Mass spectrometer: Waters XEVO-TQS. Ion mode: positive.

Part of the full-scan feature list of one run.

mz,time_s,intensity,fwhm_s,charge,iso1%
377.308,450,2.2e7,20,-,-
321.908,450,2.2e7,16,-,-
320.333,450,2.2e7,14,-,-
170.194,450,2.1e7,26,-,-
170.068,450,2.1e7,28,-,-
320.396,450,2.0e7,12,-,-
376.867,450,2.0e7,16,-,-
321.782,450,2.0e7,14,-,-
333.946,450,1.9e7,14,-,-
352.161,450,1.8e7,12,-,-
393.694,452,5.9e7,28,-,-
83.770,452,5.1e7,32,-,-
393.631,452,4.9e7,28,-,-
83.581,452,4.3e7,30,-,-
187.843,452,4.3e7,26,-,-
188.221,452,4.2e7,26,-,-
188.032,452,4.2e7,26,-,-
187.969,452,4.1e7,26,-,-
395.207,452,3.5e7,28,-,-
187.780,452,3.5e7,26,-,-
395.144,452,3.5e7,26,-,-
187.717,452,3.2e7,26,-,-
188.411,452,3.1e7,24,-,-
187.654,452,3.1e7,22,-,-
322.286,452,2.4e7,16,-,-
187.591,452,2.4e7,14,-,-
321.971,452,2.4e7,14,-,-
322.223,452,2.4e7,16,-,-
322.034,452,2.3e7,16,-,-
322.160,452,2.3e7,14,-,-
171.139,452,2.3e7,14,-,-
188.474,452,2.1e7,12,-,-
83.960,454,5.4e7,30,-,-
83.897,454,5.3e7,30,-,-
414.240,454,4.1e7,32,-,-
188.284,454,3.9e7,26,-,-
188.348,454,3.6e7,28,-,-
450.920,454,3.2e7,20,-,-
451.046,454,3.2e7,28,-,-
451.172,454,3.0e7,28,-,-
451.235,454,3.0e7,28,-,-
451.109,454,3.0e7,28,-,-
451.298,454,2.9e7,18,-,-
450.983,454,2.8e7,28,-,-
450.857,454,2.8e7,14,-,-
83.518,454,2.5e7,26,-,-
322.349,454,2.3e7,16,-,-
322.097,454,2.3e7,16,-,-
171.202,454,2.2e7,14,-,-
452.054,454,2.2e7,16,-,-
170.824,454,2.0e7,12,-,-
258.565,456,5.4e7,16,-,-
84.023,456,5.1e7,32,-,-
84.149,456,5.1e7,32,-,-
83.833,456,5.1e7,32,-,-
449.974,456,4.9e7,16,-,-
450.163,456,4.9e7,10,2,62
450.100,456,4.9e7,16,-,-
450.037,456,4.8e7,16,-,-
449.848,456,4.8e7,16,-,-
84.275,456,4.8e7,30,-,-
450.226,456,4.7e7,8,-,-
450.289,456,4.6e7,16,2,60
411.530,456,4.1e7,18,-,-
414.303,456,4.0e7,28,-,-
155.002,456,3.8e7,20,-,-
154.876,456,3.8e7,22,-,-
155.065,456,3.7e7,22,-,-
155.192,456,3.7e7,18,-,-
155.318,456,3.7e7,16,-,-
155.255,456,3.6e7,20,-,-
154.939,456,3.6e7,22,-,-
154.750,456,3.5e7,24,-,-
414.366,456,3.5e7,26,-,-
154.813,456,3.5e7,22,-,-
155.129,456,3.5e7,22,-,-
395.333,456,3.5e7,28,-,-
394.703,456,3.5e7,30,-,-
172.022,456,3.4e7,18,-,-
414.429,456,3.3e7,26,-,-
172.148,456,3.3e7,16,-,-
172.085,456,3.3e7,16,-,-
171.959,456,3.3e7,14,-,-
171.896,456,3.2e7,18,-,-
172.274,456,3.2e7,14,-,-
395.396,456,3.1e7,28,-,-
172.211,456,3.1e7,14,-,-
154.687,456,3.0e7,18,-,-
171.833,456,3.0e7,8,-,-
171.770,456,2.9e7,10,-,-
154.624,456,2.8e7,8,-,-
171.707,456,2.7e7,8,-,-
172.337,456,2.7e7,8,-,-
84.401,456,2.5e7,26,-,-
84.086,458,5.5e7,32,-,-
84.212,458,5.1e7,32,-,-
83.707,458,4.9e7,32,-,-
83.644,458,4.3e7,32,-,-
84.338,458,3.8e7,30,-,-
365.081,458,2.6e7,12,-,-
149.266,460,5.8e7,14,-,-
148.699,460,5.8e7,14,-,-
148.636,460,5.4e7,14,-,-
148.573,460,4.8e7,12,-,-
225.978,460,3.8e7,10,-,-
226.104,460,3.8e7,10,-,-
149.392,460,3.8e7,12,-,-
226.293,460,3.6e7,10,-,-
226.356,460,3.6e7,10,-,-
225.852,460,3.5e7,10,-,-
226.419,460,3.5e7,10,-,-
430.815,460,3.0e7,30,-,-
148.510,460,3.0e7,10,-,-
265.309,460,2.8e7,14,-,-
305.143,460,2.7e7,158,-,-
150.212,460,2.6e7,10,-,-
377.182,460,2.4e7,30,-,-
446.823,462,5.6e7,10,-,-
149.329,462,5.2e7,14,-,-
484.762,462,4.7e7,10,-,-
226.230,462,4.1e7,10,-,-
226.041,462,4.0e7,10,-,-
303.126,462,3.9e7,10,-,-
303.189,462,3.8e7,10,-,-
226.167,462,3.8e7,10,-,-
303.315,462,3.7e7,10,-,-
485.708,462,3.6e7,10,2,92
446.760,462,3.6e7,10,-,-
302.811,462,3.4e7,10,-,-
448.399,462,3.3e7,10,-,-
430.878,462,3.2e7,30,-,-
302.748,462,3.2e7,10,-,-
448.462,462,3.0e7,10,-,-
225.789,462,3.0e7,10,-,-
431.446,462,3.0e7,30,-,-
302.622,462,3.0e7,8,-,-
430.689,462,2.8e7,32,-,-
486.653,462,2.7e7,122,-,-
486.590,462,2.7e7,148,-,-
265.183,462,2.7e7,16,-,-
264.742,462,2.7e7,16,-,-
305.206,462,2.5e7,207,-,-
304.954,462,2.5e7,156,-,-
430.626,462,2.5e7,30,-,-
431.572,462,2.5e7,32,-,-
454.071,462,2.4e7,16,-,-
436.109,462,2.4e7,26,-,-
303.063,464,3.9e7,10,-,-
303.000,464,3.9e7,10,-,-
303.252,464,3.9e7,10,-,-
486.401,464,3.7e7,22,-,-
302.874,464,3.7e7,10,-,-
486.464,464,3.6e7,38,-,-
303.378,464,3.4e7,10,-,-
486.527,464,3.4e7,38,-,-
448.336,464,3.2e7,10,-,-
409.766,464,3.1e7,28,-,-
410.396,464,3.0e7,28,-,-
430.752,464,2.9e7,30,-,-
409.703,464,2.8e7,28,-,-
265.120,464,2.7e7,40,-,-
305.017,464,2.6e7,126,-,-
150.149,464,2.5e7,8,-,-
149.960,464,2.5e7,12,-,-
454.134,464,2.4e7,12,-,-
377.245,464,2.3e7,30,-,-
484.888,466,5.9e7,10,1,49
410.207,466,3.4e7,32,-,-
395.018,466,3.4e7,28,-,-
431.257,466,3.4e7,30,-,-
410.270,466,3.3e7,34,-,-
409.829,466,3.2e7,32,-,-
484.699,466,2.9e7,8,-,-
393.568,466,2.9e7,26,-,-
149.897,466,2.8e7,12,-,-
150.086,466,2.8e7,12,-,-
305.080,466,2.7e7,178,-,-
409.640,466,2.7e7,30,-,-
150.023,466,2.7e7,12,-,-
410.459,466,2.6e7,28,-,-
265.372,466,2.5e7,12,-,-
377.119,466,2.4e7,6,-,-
454.323,466,2.4e7,10,-,-
454.197,466,2.3e7,10,-,-
305.269,470,2.8e7,195,-,-
333.946,470,2.7e7,197,-,-
305.395,470,2.6e7,146,-,-
305.458,470,2.6e7,197,-,-
333.757,472,5.8e7,219,2,40
303.756,472,4.8e7,231,-,-
458.482,472,3.5e7,205,-,-
458.419,472,3.5e7,201,-,-
458.356,472,3.4e7,201,-,-
458.167,472,3.3e7,201,1,40
458.293,472,3.2e7,205,-,-
458.104,472,2.9e7,201,-,-
305.332,472,2.6e7,207,-,-
334.451,472,2.4e7,191,-,-
305.521,472,2.2e7,184,-,-
305.647,472,1.3e7,195,-,-
487.598,472,8.9e6,168,-,-
459.806,472,7.9e6,182,-,-
304.639,474,5.9e7,225,-,-
262.157,474,2.3e7,12,-,-
262.220,474,2.2e7,14,-,-
261.905,474,2.2e7,12,-,-
262.283,474,2.1e7,12,-,-
262.031,474,2.1e7,12,2,50
261.842,474,2.1e7,12,-,-
261.968,474,2.0e7,12,-,-
262.409,474,1.9e7,12,-,-
261.716,474,1.8e7,12,-,-
261.779,474,1.8e7,12,-,-
245.076,474,1.7e7,12,-,-
245.013,474,1.6e7,14,-,-
245.265,474,1.6e7,12,-,-
244.887,474,1.6e7,12,-,-
245.202,474,1.6e7,14,-,-
245.328,474,1.6e7,14,-,-
244.950,474,1.5e7,12,-,-
244.824,474,1.5e7,14,-,-
244.761,474,1.5e7,12,-,-
261.653,474,1.4e7,12,-,-
244.698,474,1.4e7,12,-,-
245.391,474,1.4e7,14,-,-
262.473,474,1.3e7,12,-,-
244.635,474,1.3e7,14,-,-
245.454,474,1.0e7,10,-,-
261.590,474,9.8e6,14,-,-
244.572,474,8.0e6,16,-,-
262.094,476,2.0e7,14,2,51
262.346,476,1.9e7,12,-,-
362.245,476,1.3e7,199,-,-
487.787,476,6.3e6,182,-,-
233.100,476,6.2e6,12,-,-
377.371,478,6.1e6,20,-,-
376.804,478,5.7e6,8,-,-
487.850,478,5.2e6,184,-,-
303.819,480,5.8e7,229,-,-
274.196,482,2.1e7,12,-,-
274.070,482,2.0e7,12,-,-
273.881,482,1.8e7,12,-,-
273.944,482,1.8e7,14,-,-
274.259,482,1.8e7,12,-,-
274.322,482,1.8e7,14,-,-
274.385,482,1.6e7,14,-,-
273.692,482,1.6e7,12,-,-
273.755,482,1.6e7,12,-,-
274.448,482,1.4e7,14,-,-
274.007,484,1.8e7,14,2,55
274.133,484,1.7e7,14,-,-
273.818,484,1.7e7,14,-,-
279.806,484,1.6e7,26,-,-
280.310,484,1.5e7,26,-,-
273.629,484,1.3e7,12,-,-
262.662,484,1.1e7,32,-,-
239.971,484,7.8e6,186,-,-
123.800,484,7.0e6,16,-,-
317.685,484,5.4e6,18,-,-
125.312,484,5.4e6,14,-,-
388.022,484,4.9e6,158,-,-
268.397,484,4.2e6,160,-,-
280.121,486,1.9e7,24,-,-
279.743,486,1.5e7,26,-,-
263.418,486,9.9e6,26,-,-
124.052,486,7.2e6,16,-,-
124.115,486,7.0e6,20,-,-
123.989,486,6.9e6,16,-,-
124.178,486,6.7e6,14,-,-
125.123,486,5.7e6,14,-,-
124.934,486,5.5e6,16,-,-
125.186,486,5.4e6,12,-,-
123.674,486,5.4e6,14,-,-
142.521,486,4.9e6,14,-,-
125.060,486,4.6e6,16,-,-
243.942,486,4.5e6,18,-,-
388.590,486,4.3e6,174,-,-
243.879,486,4.1e6,20,-,-
453.062,488,9.4e6,12,-,-
453.252,488,8.8e6,14,-,-
453.188,488,8.4e6,14,-,-
453.125,488,8.1e6,16,-,-
452.873,488,8.1e6,16,-,-
453.315,488,8.0e6,12,-,-
452.999,488,7.8e6,12,-,-
452.936,488,7.0e6,16,-,-
452.684,488,6.2e6,10,-,-
388.085,488,5.3e6,136,-,-
486.905,490,1.0e7,189,2,85
453.378,490,8.4e6,14,-,-
453.441,490,6.9e6,8,-,-
388.274,490,5.8e6,164,-,-
244.320,490,4.7e6,40,-,-
244.257,490,4.2e6,14,-,-
268.019,490,4.1e6,84,-,-
243.816,490,3.6e6,14,-,-
487.094,492,8.2e6,180,-,-
327.455,492,4.6e6,156,-,-
183.116,492,3.8e6,255,-,-
188.852,492,3.7e6,30,-,-
267.893,492,3.5e6,120,-,-
142.206,494,2.0e7,10,-,-
142.143,494,2.0e7,18,-,-
141.828,494,2.0e7,16,-,-
142.269,494,2.0e7,18,-,-
142.080,494,1.9e7,18,-,-
142.017,494,1.8e7,18,-,-
141.954,494,1.8e7,18,-,-
141.891,494,1.8e7,18,-,-
141.765,494,1.8e7,18,-,-
141.702,494,1.7e7,16,-,-
142.332,494,1.7e7,18,-,-
142.395,494,1.3e7,18,-,-
141.639,494,1.3e7,18,-,-
141.576,494,1.0e7,16,-,-
487.472,494,8.7e6,189,-,-
268.208,494,3.8e6,166,-,-
458.230,496,3.1e7,203,-,-
459.995,496,4.2e6,116,-,-
409.513,498,4.1e6,12,-,-
306.340,498,3.6e6,18,-,-
362.497,500,1.4e7,186,-,-
362.371,500,1.4e7,199,-,-
409.261,500,6.2e6,60,-,-
408.820,500,5.3e6,34,-,-
189.041,500,5.2e6,58,-,-
409.450,500,5.1e6,56,-,-
409.009,500,4.9e6,50,-,-
408.757,500,4.7e6,38,-,-
408.694,500,4.3e6,36,-,-
334.955,500,3.9e6,20,-,-
189.356,500,3.8e6,26,-,-
226.986,500,3.5e6,16,-,-
282.327,500,3.5e6,16,-,-
225.978,502,6.0e6,18,-,-
226.230,502,5.7e6,20,-,-
225.915,502,5.5e6,18,-,-
225.789,502,5.3e6,12,-,-
408.883,502,5.1e6,42,-,-
225.726,502,4.6e6,22,-,-
225.663,502,4.2e6,14,-,-
225.600,502,3.6e6,10,-,-
113.714,502,3.5e6,164,-,-
305.899,502,3.5e6,102,-,-
410.900,502,3.4e6,20,-,-
306.151,502,3.3e6,102,-,-
239.782,504,5.8e6,191,-,-
226.041,504,5.5e6,18,-,-
334.829,504,5.4e6,134,-,-
226.167,504,5.4e6,16,-,-
225.852,504,5.2e6,18,-,-
226.356,504,4.7e6,16,-,-
227.365,504,4.2e6,10,-,-
226.419,504,4.1e6,10,-,-
487.976,504,4.0e6,24,-,-
227.112,504,3.7e6,18,-,-
393.442,504,3.2e6,16,-,-
361.741,506,4.7e7,215,-,-
326.383,506,5.2e6,166,-,-
226.104,506,4.5e6,18,-,-
346.111,506,3.8e6,76,-,-
226.293,508,5.1e6,24,-,-
303.693,510,1.9e7,58,-,-
240.034,510,7.7e6,209,-,-
362.875,510,3.6e6,96,-,-
460.058,510,3.4e6,66,-,-
393.757,510,2.9e6,28,-,-
326.005,512,3.7e6,154,-,-
274.196,512,3.6e6,12,-,-
327.518,512,3.2e6,156,-,-
268.082,514,4.3e6,118,-,-
244.257,514,4.0e6,34,-,-
243.816,514,3.4e6,20,-,-
306.088,514,2.5e6,12,-,-
182.738,516,3.6e6,253,-,-
411.404,516,3.4e6,16,-,-
243.690,516,3.1e6,22,-,-
376.237,516,3.0e6,30,-,-
173.030,518,5.5e6,14,-,-
173.093,518,4.8e6,18,-,-
388.653,518,4.5e6,152,-,-
173.219,518,4.3e6,16,-,-
411.341,518,4.1e6,20,-,-
244.005,518,3.7e6,12,-,-
325.879,518,3.2e6,90,-,-
173.156,520,5.3e6,16,-,-
172.967,520,5.0e6,14,-,-
172.904,520,5.0e6,10,-,-
172.841,520,4.7e6,8,-,-
172.778,520,4.7e6,8,-,-
172.715,520,4.1e6,10,-,-
305.962,520,3.5e6,92,-,-
429.870,520,3.1e6,22,-,-
376.363,520,3.1e6,58,-,-
388.463,522,5.8e6,158,-,-
388.211,522,5.6e6,144,-,-
318.001,522,3.5e6,14,-,-
318.064,522,3.5e6,18,-,-
460.625,522,3.5e6,152,-,-
362.938,522,3.4e6,80,-,-
